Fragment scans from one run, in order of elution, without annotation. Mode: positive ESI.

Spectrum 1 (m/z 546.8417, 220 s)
89.061: 1000
133.086: 757
177.112: 430
221.138: 354
538.326: 161
199.123: 122
102.067: 121
166.092: 117
538.834: 112
243.151: 105
545.293: 105
353.217: 97
80.056: 91
124.080: 91

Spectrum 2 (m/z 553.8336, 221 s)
133.085: 1000
89.060: 788
177.111: 545
546.836: 539
124.079: 275
547.345: 243
538.328: 215
221.137: 179
243.153: 179
199.122: 173
155.102: 157
87.043: 149
547.843: 144
103.040: 128

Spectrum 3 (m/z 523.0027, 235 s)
89.060: 1000
133.086: 834
221.139: 588
177.114: 403
265.162: 241
188.103: 221
199.125: 198
243.153: 164
274.180: 147
287.176: 147
146.096: 139
210.115: 129
298.174: 129
276.155: 127

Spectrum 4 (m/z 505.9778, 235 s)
89.060: 1000
133.085: 832
177.113: 417
155.100: 305
199.124: 262
102.068: 235
221.137: 193
87.045: 183
124.082: 177
146.095: 142
243.153: 116
80.055: 108
134.089: 105
168.105: 96

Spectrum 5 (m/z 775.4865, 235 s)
775.489: 1000
133.088: 516
89.062: 378
144.077: 313
177.108: 230
767.986: 190
134.090: 185
113.061: 183
102.068: 163
773.901: 163
766.964: 156
175.096: 138
199.133: 123
155.105: 119

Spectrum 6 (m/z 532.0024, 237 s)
133.085: 1000
89.060: 831
177.113: 768
221.138: 356
199.126: 271
243.151: 253
102.068: 192
155.100: 188
124.082: 167
254.143: 106
265.165: 104
146.093: 102
309.187: 100
80.055: 94

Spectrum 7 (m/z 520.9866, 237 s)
89.061: 1000
133.086: 911
177.113: 814
155.100: 475
102.067: 458
221.141: 380
80.056: 224
124.079: 169
199.126: 168
276.156: 165
90.063: 152
131.069: 108
146.093: 102
168.110: 99

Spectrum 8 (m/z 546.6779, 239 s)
89.061: 1000
133.085: 729
177.114: 688
155.100: 483
199.126: 313
243.150: 249
124.082: 248
221.141: 241
166.088: 140
188.105: 133
265.166: 127
80.055: 107
102.069: 107
87.045: 97

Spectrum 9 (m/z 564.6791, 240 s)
133.086: 1000
177.113: 587
89.061: 573
221.138: 529
155.100: 361
124.082: 257
561.350: 167
199.127: 157
80.056: 149
118.089: 149
87.046: 132
102.069: 132
134.090: 122
146.094: 122

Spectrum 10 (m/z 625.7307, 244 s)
622.030: 1000
623.032: 695
540.005: 119
624.036: 108
475.999: 77
245.937: 77
477.984: 75
133.086: 70
558.019: 70
331.953: 64
393.972: 61
455.985: 60
269.934: 59
212.917: 50

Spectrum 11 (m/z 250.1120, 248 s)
250.114: 1000
182.048: 739
194.051: 96
134.044: 81
208.105: 79
183.049: 74
131.084: 64
248.175: 59
150.001: 57
121.051: 47
163.150: 47

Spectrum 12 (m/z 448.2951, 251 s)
428.314: 1000
448.292: 440
429.322: 321
430.330: 212
431.326: 120
385.141: 64
241.195: 62
128.072: 61
131.087: 59
271.201: 54
149.019: 48
429.128: 43
271.151: 42
216.115: 37

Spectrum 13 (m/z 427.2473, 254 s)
427.250: 1000
425.181: 167
163.110: 29
366.161: 29
115.081: 28
97.039: 27
305.127: 27
217.046: 22
130.072: 22
408.286: 22
410.207: 22
215.132: 21
283.100: 21
141.090: 20

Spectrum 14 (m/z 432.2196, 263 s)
235.134: 1000
295.155: 839
414.337: 543
175.110: 409
412.320: 323
236.138: 299
157.102: 215
397.268: 197
414.292: 182
159.123: 173
225.080: 173
296.157: 173
415.274: 167
335.238: 140

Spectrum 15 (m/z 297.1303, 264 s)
297.135: 1000
295.155: 151
95.087: 131
237.105: 95
182.048: 57
203.122: 51
166.061: 50
177.131: 48
206.086: 48
181.031: 47
155.082: 45
190.969: 45
159.116: 44
277.181: 44

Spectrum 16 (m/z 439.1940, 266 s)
439.191: 1000
379.175: 118
120.086: 79
167.068: 70
381.188: 68
105.071: 64
404.295: 64
437.183: 64
100.052: 60
171.114: 60
226.086: 58
127.051: 56
145.098: 56
159.114: 56

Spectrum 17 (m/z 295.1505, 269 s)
295.150: 1000
235.134: 118
293.136: 82
157.111: 68
184.064: 68
271.980: 68
293.217: 65
83.087: 63
237.128: 63
133.084: 61
222.117: 61
230.080: 61
214.116: 59
153.101: 51

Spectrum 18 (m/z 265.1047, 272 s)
265.104: 1000
232.130: 127
182.088: 91
189.026: 86
263.156: 76
133.100: 71
241.124: 71
122.061: 69
224.154: 66
126.956: 63
159.122: 56
243.169: 53

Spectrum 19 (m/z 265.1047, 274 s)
265.103: 1000
131.072: 101
166.078: 101
262.153: 92
219.172: 89
221.155: 89
246.137: 82
123.044: 79
252.079: 79
193.086: 76
203.141: 73
176.910: 70
128.953: 63
199.008: 57

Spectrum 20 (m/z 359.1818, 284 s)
359.180: 1000
121.103: 188
340.288: 188
123.087: 150
166.121: 137
256.166: 134
341.184: 118
229.163: 115
251.043: 115
323.178: 115
209.053: 111
348.980: 111
135.078: 108
305.250: 108

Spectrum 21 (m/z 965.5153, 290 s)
965.503: 1000
507.129: 329
525.140: 102
755.237: 102
493.244: 91
626.865: 86
252.208: 84
696.120: 84
754.348: 84
473.022: 81
695.359: 78
872.411: 78
463.277: 76
136.076: 73

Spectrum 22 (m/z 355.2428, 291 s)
355.245: 1000
185.029: 135
337.180: 69
338.219: 60
261.075: 54
285.191: 52
339.283: 52
239.088: 49
111.036: 44
255.106: 44
81.069: 42
87.989: 42
205.105: 42
314.288: 41

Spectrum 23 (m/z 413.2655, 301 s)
413.262: 1000
411.239: 175
411.193: 116
399.343: 107
231.132: 74
147.106: 72
137.091: 70
158.091: 70
348.991: 68
135.087: 63
314.199: 63
411.299: 63
376.286: 61
373.204: 59

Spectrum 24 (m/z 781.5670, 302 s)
391.284: 1000
355.263: 381
392.287: 295
373.276: 159
337.254: 149
133.083: 126
356.271: 121
159.115: 86
213.163: 76
374.270: 72
185.132: 68
281.185: 55
247.173: 54
319.257: 53

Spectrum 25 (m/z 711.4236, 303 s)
413.264: 1000
414.266: 225
323.163: 123
410.231: 100
321.155: 90
393.294: 87
271.167: 85
399.172: 85
391.287: 78
462.214: 78
409.235: 75
204.129: 65
373.276: 65
251.208: 60

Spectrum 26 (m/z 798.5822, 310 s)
391.281: 1000
373.275: 886
413.267: 809
408.307: 634
355.268: 546
309.255: 366
374.276: 241
392.283: 231
407.205: 199
199.134: 191
133.086: 183
409.318: 175
337.254: 154
629.275: 127

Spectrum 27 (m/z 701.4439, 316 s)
389.269: 1000
371.257: 496
353.246: 433
390.275: 302
406.294: 251
335.237: 170
372.265: 154
325.251: 97
354.248: 97
336.243: 54
407.290: 47
181.120: 45
391.273: 40
182.108: 39

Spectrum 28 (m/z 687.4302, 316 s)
389.269: 1000
371.257: 474
353.248: 450
390.272: 411
335.235: 192
325.252: 109
372.256: 99
336.241: 98
354.257: 87
243.171: 83
169.100: 66
407.277: 58
331.228: 56
239.185: 48

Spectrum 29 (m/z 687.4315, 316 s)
389.268: 1000
371.258: 408
390.272: 361
353.245: 259
325.250: 166
335.238: 131
372.262: 126
411.252: 123
133.100: 106
354.245: 93
159.118: 76
163.111: 71
135.116: 68
407.283: 66

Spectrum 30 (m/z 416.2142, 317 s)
119.086: 1000
120.090: 178
135.080: 126
281.139: 56
161.132: 51
341.193: 47
221.155: 38
147.064: 34

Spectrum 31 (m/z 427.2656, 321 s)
285.242: 1000
286.249: 224
408.250: 210
427.262: 148
365.205: 95
409.259: 78
254.247: 48
81.072: 44
216.061: 44
198.055: 42
155.011: 42
98.983: 40

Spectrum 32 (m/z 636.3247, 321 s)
199.149: 1000
259.169: 578
559.277: 543
560.281: 259
119.087: 233
200.154: 218
171.115: 215
319.187: 181
129.073: 152
143.086: 140
339.156: 125
170.110: 123
258.197: 120
321.155: 120

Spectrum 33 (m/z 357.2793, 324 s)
357.283: 1000
163.154: 259
247.168: 252
119.084: 161
109.103: 157
222.157: 154
313.205: 143
121.099: 140
177.165: 140
275.199: 140
315.182: 140
135.114: 133
149.134: 126
141.087: 119

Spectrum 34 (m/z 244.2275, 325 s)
244.225: 1000
227.199: 180
81.072: 134
202.219: 107
137.137: 75
86.062: 71
132.077: 68
185.208: 68
109.096: 66
123.118: 64
169.162: 61
226.224: 52
203.223: 50
141.126: 46

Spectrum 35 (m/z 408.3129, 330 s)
355.266: 1000
149.132: 942
337.253: 874
408.308: 647
373.275: 544
329.191: 353
349.202: 330
121.101: 253
231.174: 241
319.239: 203
356.276: 203
350.209: 195
273.191: 192
289.186: 192

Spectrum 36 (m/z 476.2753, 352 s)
476.279: 1000
433.232: 670
434.236: 241
313.273: 198
415.228: 154
119.085: 80
121.100: 65
440.339: 65
357.223: 64
431.281: 56
472.186: 56
432.953: 55
390.201: 54
177.170: 51

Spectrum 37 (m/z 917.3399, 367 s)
577.133: 1000
578.136: 381
579.140: 116
149.023: 73
193.052: 72
385.093: 65
147.115: 60
183.116: 52
425.279: 45
580.137: 43
858.421: 43
377.243: 41
913.426: 41
423.284: 40

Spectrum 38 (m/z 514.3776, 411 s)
89.060: 1000
133.087: 723
117.090: 577
505.868: 577
414.761: 433
175.134: 414
221.139: 336
199.125: 287
506.372: 282
508.348: 272
315.293: 212
127.149: 197
85.099: 185
168.106: 178

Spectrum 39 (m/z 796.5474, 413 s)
796.549: 1000
792.602: 118
793.597: 63
133.083: 49
794.542: 41
793.539: 31
794.430: 29
89.061: 27
247.201: 26
177.112: 26
255.235: 24
291.229: 24
793.474: 23
117.091: 20

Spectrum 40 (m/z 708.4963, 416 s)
708.497: 1000
133.088: 60
706.507: 39
705.536: 30
255.233: 30
247.205: 24
704.538: 21
705.437: 21
292.231: 13

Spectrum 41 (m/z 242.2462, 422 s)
242.248: 1000
85.100: 39
226.265: 13
117.067: 9
185.082: 8
107.037: 7
201.164: 7

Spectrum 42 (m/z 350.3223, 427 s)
333.302: 1000
151.098: 672
133.088: 357
89.062: 268
203.175: 74
123.119: 68
79.061: 64
144.088: 62
117.092: 56
335.299: 52
128.150: 50
321.340: 49
81.070: 47
267.952: 47

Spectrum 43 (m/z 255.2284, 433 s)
154.140: 1000
238.224: 837
81.073: 775
105.047: 694
135.112: 633
213.187: 592
111.082: 551
167.146: 551
157.126: 531
177.162: 531
239.158: 510
121.099: 469
175.080: 429
219.212: 429

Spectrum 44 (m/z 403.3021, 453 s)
283.261: 1000
284.264: 293
166.088: 195
171.109: 137
369.354: 134
121.082: 117
199.120: 104
281.282: 101
120.079: 98
141.091: 94
177.114: 94
113.096: 88
175.100: 85
86.096: 81

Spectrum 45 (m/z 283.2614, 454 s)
283.262: 1000
99.114: 109
229.122: 91
242.241: 91
242.884: 88
152.060: 79
260.898: 79
247.241: 73
155.099: 70
165.087: 70
88.071: 67
153.125: 48
213.889: 48

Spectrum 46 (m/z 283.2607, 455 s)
283.265: 1000
116.107: 129
247.237: 118
163.153: 107
81.072: 105
82.072: 78
134.094: 78
189.876: 75
135.104: 56
265.250: 54
241.880: 43
243.092: 43

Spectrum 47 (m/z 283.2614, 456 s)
283.262: 1000
125.101: 137
134.096: 77
228.233: 74
103.040: 47
101.058: 41

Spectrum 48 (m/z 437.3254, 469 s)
437.319: 1000
98.984: 497
237.134: 109
435.324: 109
419.369: 84
133.087: 70
235.241: 57
377.264: 55
267.173: 48
395.241: 43
291.197: 42
413.082: 41
119.078: 40
361.259: 40

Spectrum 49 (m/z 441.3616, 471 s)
439.336: 1000
383.303: 704
439.383: 662
365.296: 549
223.800: 493
297.267: 493
302.249: 493
187.154: 465
264.281: 465
264.200: 451
148.124: 408
179.181: 408
189.160: 408
435.189: 408

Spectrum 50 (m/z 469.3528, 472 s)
469.349: 1000
467.327: 320
466.322: 182
289.304: 132
466.392: 131
349.315: 123
109.102: 107
226.848: 105
406.310: 91
89.059: 86
466.541: 72
81.075: 68
300.255: 64
178.088: 61

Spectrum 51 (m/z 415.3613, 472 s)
151.075: 1000
309.281: 252
415.356: 154
97.101: 147
413.282: 126
413.342: 93
191.104: 86
177.117: 77
193.195: 75
234.152: 75
246.188: 75
123.079: 68
359.281: 68
299.253: 65

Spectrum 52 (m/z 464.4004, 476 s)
297.278: 1000
405.291: 221
298.280: 158
149.130: 134
97.101: 118
406.317: 100
447.378: 100
461.830: 100
151.150: 97
324.291: 92
404.309: 89
109.103: 87
275.156: 87
189.168: 84

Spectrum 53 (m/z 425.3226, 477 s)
425.324: 1000
125.093: 89
137.133: 78
175.114: 78
167.105: 74
85.099: 71
189.160: 71
255.231: 69
417.151: 67
165.095: 62
173.135: 60
201.121: 60
183.107: 58
407.380: 58

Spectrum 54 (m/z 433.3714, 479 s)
151.075: 1000
98.984: 604
419.372: 178
431.318: 175
171.142: 151
123.080: 110
142.083: 94
239.236: 94
267.171: 92
152.079: 90
191.109: 80
285.281: 78
153.088: 67
415.365: 67

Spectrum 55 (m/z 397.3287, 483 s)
397.328: 1000
299.164: 103
199.071: 83
171.129: 35
167.059: 32
246.237: 28
168.075: 27
187.153: 27
244.214: 27
395.314: 26
105.072: 25
139.152: 25
173.944: 23
339.197: 23

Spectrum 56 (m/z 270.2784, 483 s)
270.282: 1000
114.093: 95
252.265: 67
186.086: 59
257.260: 45

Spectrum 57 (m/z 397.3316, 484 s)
397.329: 1000
199.072: 244
395.329: 228
135.080: 131
186.195: 128
299.159: 112
212.149: 100
339.337: 100
270.189: 94
324.337: 94
132.104: 91
159.115: 88
213.175: 88
199.154: 81

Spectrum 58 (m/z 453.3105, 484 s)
131.070: 1000
451.379: 983
151.153: 724
451.296: 604
95.086: 586
314.282: 569
332.302: 552
316.331: 535
311.285: 483
85.102: 448
161.910: 448
177.099: 448
105.072: 431
292.237: 431

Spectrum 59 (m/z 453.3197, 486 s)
453.317: 1000
267.171: 80
95.087: 68
98.984: 68
109.104: 60
311.290: 60
433.277: 60
128.105: 58
99.120: 56
412.328: 54
101.094: 52
131.069: 50
299.102: 36
427.307: 36

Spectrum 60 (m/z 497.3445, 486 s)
497.346: 1000
81.070: 31
111.104: 18
203.128: 17
361.357: 16
313.308: 16
317.318: 16
439.340: 15
494.337: 15
311.298: 15
145.085: 14
271.836: 13
435.343: 13
273.796: 12

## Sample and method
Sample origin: Homo sapiens
Mass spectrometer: maXis
Study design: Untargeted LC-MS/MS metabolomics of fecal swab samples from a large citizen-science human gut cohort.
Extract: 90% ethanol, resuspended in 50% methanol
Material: feces
Clinical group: unhealthy (not otherwise specified)
Project: AmericanGut3K dataset
Accession: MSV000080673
